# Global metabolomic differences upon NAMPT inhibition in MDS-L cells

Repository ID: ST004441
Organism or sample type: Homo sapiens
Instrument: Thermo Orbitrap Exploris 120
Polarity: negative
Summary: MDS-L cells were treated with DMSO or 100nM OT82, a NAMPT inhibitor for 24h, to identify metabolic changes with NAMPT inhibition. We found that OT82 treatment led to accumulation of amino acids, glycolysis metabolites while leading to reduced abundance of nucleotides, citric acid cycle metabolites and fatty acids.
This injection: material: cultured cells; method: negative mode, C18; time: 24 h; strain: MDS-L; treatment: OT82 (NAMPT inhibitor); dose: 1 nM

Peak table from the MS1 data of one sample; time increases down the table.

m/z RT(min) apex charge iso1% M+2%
361.150 1.88 9.2e4 - - -
321.156 1.88 9.0e4 - - -
122.025 1.88 8.7e4 - - -
171.066 1.88 5.4e4 - - -
437.158 1.88 5.4e4 - - -
200.137 1.88 5.0e4 - - -
327.109 1.88 3.7e4 - - -
317.197 1.88 2.3e5 1 26 -
331.176 1.88 1.8e5 1 22 -
341.179 1.88 1.1e5 - - -
211.134 1.88 1.1e5 - - -
462.963 1.88 1.1e5 - - -
417.177 1.88 9.5e4 - - -
145.051 1.88 9.3e4 - - -
338.060 1.88 9.0e4 - - -
295.137 1.88 8.5e4 - - -
177.092 1.88 8.4e4 - - -
142.975 1.88 6.8e4 - - -
407.192 1.88 5.3e4 - - -
259.191 1.88 4.4e4 - - -
377.137 1.88 3.9e4 - - -
321.081 1.89 2.2e5 - - -
121.030 1.89 2.0e5 - - -
554.346 1.89 1.7e5 - - -
156.991 1.89 1.5e5 - - -
155.071 1.89 1.4e5 - - -
459.224 1.89 7.8e4 - - -
351.122 1.89 6.4e4 - - -
419.192 1.89 6.2e4 - - -
503.286 1.89 4.8e4 - - -
185.043 1.89 4.3e4 - - -
257.176 1.89 3.6e5 1 11 -
102.957 1.89 1.9e5 - - -
387.166 1.89 1.5e5 - - -
295.119 1.89 1.4e5 - - -
253.108 1.89 1.3e5 - - -
341.161 1.89 1.3e5 - - -
401.302 1.89 1.2e5 - - -
283.137 1.89 1.0e5 - - -
433.244 1.89 9.6e4 - - -
104.954 1.89 6.8e4 - - -
363.122 1.89 6.3e4 - - -
249.023 1.89 5.6e4 - - -
540.331 1.89 4.9e4 - - -
153.056 1.89 4.4e4 - - -
395.192 1.89 4.4e4 - - -
313.129 1.90 2.2e5 - - -
476.979 1.90 1.3e5 - - -
534.984 1.90 1.3e5 - - -
392.977 1.90 1.1e5 - - -
278.055 1.90 1.1e5 - - -
223.020 1.90 9.8e4 - - -
341.124 1.90 5.7e4 - - -
373.223 1.90 5.5e4 - - -
413.218 1.90 5.3e4 - - -
171.028 1.90 5.2e4 - - -
276.992 1.90 5.1e4 - - -
421.163 1.90 4.9e4 - - -
209.103 1.90 4.5e4 - - -
262.976 1.90 4.4e4 - - -
359.065 1.90 3.5e5 - - -
160.936 1.90 2.7e5 - - -
343.213 1.90 2.2e5 - - -
373.187 1.90 2.0e5 1 31 -
256.192 1.90 1.7e5 - - -
267.124 1.90 1.0e5 - - -
401.218 1.90 1.0e5 - - -
335.021 1.90 9.9e4 - - -
435.203 1.90 8.1e4 - - -
287.223 1.90 7.4e4 - - -
327.218 1.90 7.2e4 - - -
136.863 1.90 6.8e4 - - -
141.092 1.90 6.7e4 - - -
151.040 1.90 6.5e4 - - -
349.142 1.90 5.7e4 - - -
489.234 1.90 5.3e4 - - -
174.887 1.90 5.2e4 - - -
301.129 1.91 2.2e5 - - -
225.062 1.91 1.1e5 - - -
445.208 1.91 1.1e5 - - -
325.166 1.91 7.9e4 - - -
363.202 1.91 7.4e4 - - -
209.004 1.91 7.2e4 - - -
355.195 1.91 7.2e4 - - -
263.165 1.91 6.9e4 - - -
415.161 1.91 5.9e4 - - -
163.040 1.91 5.4e4 - - -
121.944 1.91 3.5e4 - - -
165.041 1.91 3.9e5 - - -
315.145 1.91 2.9e5 1 23 -
359.171 1.91 2.0e5 1 28 -
309.153 1.91 1.5e5 - - -
253.093 1.91 1.3e5 - - -
371.207 1.91 1.2e5 - - -
429.213 1.91 1.1e5 - - -
307.158 1.91 9.8e4 - - -
128.005 1.91 8.0e4 - - -
270.207 1.91 6.2e4 - - -
461.239 1.91 6.0e4 - - -
166.040 1.91 5.9e4 - - -
